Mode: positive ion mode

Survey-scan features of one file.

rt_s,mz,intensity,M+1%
932,927.254,2.3e1,-
932,544.500,2.2e1,-
932,105.959,8.1e0,-
933,595.606,3.3e1,-
933,575.542,2.9e1,-
933,633.616,2.9e1,-
933,559.508,2.0e1,-
933,103.960,2.0e1,-
933,380.345,1.9e1,-
933,663.683,1.7e1,-
933,102.509,1.3e1,-
933,500.506,1.1e1,-
933,548.521,5.3e1,-
933,115.970,4.3e1,-
933,602.582,4.3e1,-
933,660.666,4.1e1,-
933,579.583,3.7e1,-
933,508.488,3.5e1,-
933,621.621,3.4e1,-
933,541.565,2.2e1,-
933,856.557,2.1e1,-
933,685.648,1.8e1,-
933,683.628,1.5e1,-
933,112.086,1.2e1,-
934,652.678,3.8e1,-
934,635.639,3.7e1,-
934,672.660,3.3e1,-
934,587.525,2.3e1,-
934,507.476,2.0e1,-
934,241.893,1.6e1,-
934,608.625,5.7e1,-
934,618.604,5.6e1,-
934,588.566,4.5e1,-
934,560.531,4.3e1,-
934,537.528,3.8e1,-
934,658.640,3.4e1,-
934,496.494,3.3e1,-
934,453.787,2.7e1,-
934,645.621,2.4e1,-
934,690.709,2.4e1,-
934,528.547,2.2e1,-
934,465.275,2.2e1,-
935,568.592,5.1e1,-
935,684.653,2.2e1,-
935,673.646,2.0e1,-
935,928.257,1.6e1,-
935,649.654,3.6e1,-
935,589.565,3.0e1,-
935,561.528,2.5e1,-
935,145.954,2.4e1,-
935,313.912,1.3e1,-
935,653.710,1.2e1,-
935,429.334,1.2e1,-
935,729.684,1.0e1,-
936,678.685,3.6e1,-
936,856.536,3.0e1,-
936,555.577,2.8e1,-
936,138.981,2.6e1,-
936,666.709,2.3e1,-
936,694.734,1.7e1,-
936,895.431,1.5e1,-
936,156.994,1.0e1,-
936,610.629,6.0e1,-
936,539.548,4.5e1,-
937,650.669,5.0e1,-
937,600.552,3.7e1,-
937,528.555,2.8e1,-
937,665.687,2.7e1,-
937,597.617,2.2e1,-
937,286.908,1.7e1,-
937,507.488,1.6e1,-
937,125.972,1.0e1,-
937,568.582,5.5e1,-
937,540.558,5.4e1,-
937,579.582,4.6e1,-
937,619.606,3.7e1,-
937,603.568,3.5e1,-
937,504.475,1.6e1,-
938,145.958,4.2e1,-
938,520.503,3.3e1,-
938,612.561,3.2e1,-
938,614.570,3.2e1,-
938,497.503,2.4e1,-
938,514.535,2.0e1,-
938,217.110,1.4e1,-
938,534.512,5.1e1,-
938,582.600,4.8e1,-
938,563.542,3.4e1,-
938,532.493,3.0e1,-
938,657.614,2.0e1,-
938,244.891,1.8e1,-
938,703.701,1.7e1,-
939,526.540,4.6e1,-
939,686.649,2.9e1,-
939,653.679,1.4e1,-
939,185.992,1.0e1,-
939,102.510,8.1e0,-
939,558.499,2.4e1,-
940,522.511,5.3e1,-
940,624.634,5.2e1,-
940,574.545,4.7e1,58
940,537.523,3.7e1,-
940,689.685,2.1e1,-
940,117.959,1.7e1,-
940,565.557,4.4e1,-
940,676.687,4.0e1,-
940,603.579,3.4e1,-
940,642.610,3.3e1,-
940,647.641,3.2e1,-
940,505.272,2.8e1,-
940,521.497,2.3e1,-
941,494.476,3.2e1,-
941,663.665,2.7e1,-
941,284.922,2.6e1,-
941,571.613,1.2e1,-
941,610.643,5.3e1,-
941,602.574,5.2e1,-
941,586.543,3.3e1,-
941,615.575,2.5e1,-
941,401.297,1.9e1,-
941,149.025,1.0e1,-
942,596.616,5.8e1,-
942,524.535,5.8e1,-
942,186.985,3.6e1,-
942,661.663,3.0e1,-
942,677.677,2.7e1,-
942,715.214,2.5e1,-
942,698.660,2.4e1,-
942,712.692,2.0e1,-
942,470.471,1.6e1,-
942,447.268,1.6e1,-
942,478.451,1.6e1,-
942,618.602,6.0e1,-
942,553.560,4.5e1,-
942,512.526,4.4e1,-
942,607.606,4.4e1,-
942,674.665,4.1e1,60
942,726.728,1.0e1,-
943,536.529,5.9e1,-
943,616.589,5.7e1,-
943,662.666,4.8e1,-
943,653.586,1.4e1,-
943,496.488,4.4e1,-
943,706.721,2.8e1,-
943,541.564,2.7e1,-
943,505.462,1.8e1,-
944,630.603,4.6e1,-
944,526.553,4.6e1,-
944,644.628,4.4e1,-
944,146.985,3.9e1,-
944,593.596,3.9e1,-
944,623.635,3.6e1,-
944,498.513,3.4e1,-
944,708.707,2.9e1,-
944,691.694,2.7e1,-
944,596.626,5.6e1,-
944,676.673,4.8e1,-
944,574.545,4.3e1,-
944,575.543,3.3e1,-
944,692.710,3.2e1,-
944,659.630,2.5e1,-
945,588.553,5.1e1,-
945,664.687,4.1e1,-
945,581.605,3.4e1,-
945,861.502,3.3e1,-
945,561.522,2.9e1,-
945,523.510,2.9e1,-
945,341.271,1.2e1,-
945,646.639,5.3e1,-
945,650.662,5.3e1,-
945,686.656,3.9e1,-
945,861.485,3.4e1,-
945,535.512,3.3e1,-
945,631.612,3.2e1,-
945,680.703,3.0e1,-
945,661.649,2.6e1,-
945,103.956,1.9e1,-
945,508.282,1.6e1,-
945,102.129,1.5e1,-
945,336.323,1.4e1,-
946,524.528,6.2e1,-
946,560.527,4.5e1,-
946,638.665,4.2e1,-
946,651.653,2.9e1,-
946,103.961,2.5e1,-
946,544.495,2.2e1,-
946,559.493,2.1e1,-
946,720.763,1.9e1,-
946,453.794,1.5e1,-
946,585.633,9.9e0,-
946,124.089,8.1e0,-
946,546.510,4.2e1,-
946,647.631,4.1e1,-
946,542.571,3.3e1,-
946,484.499,2.4e1,-
946,704.702,2.4e1,-
946,424.370,1.7e1,-
946,105.954,1.3e1,-
946,557.587,9.1e0,-
947,579.572,5.1e1,-
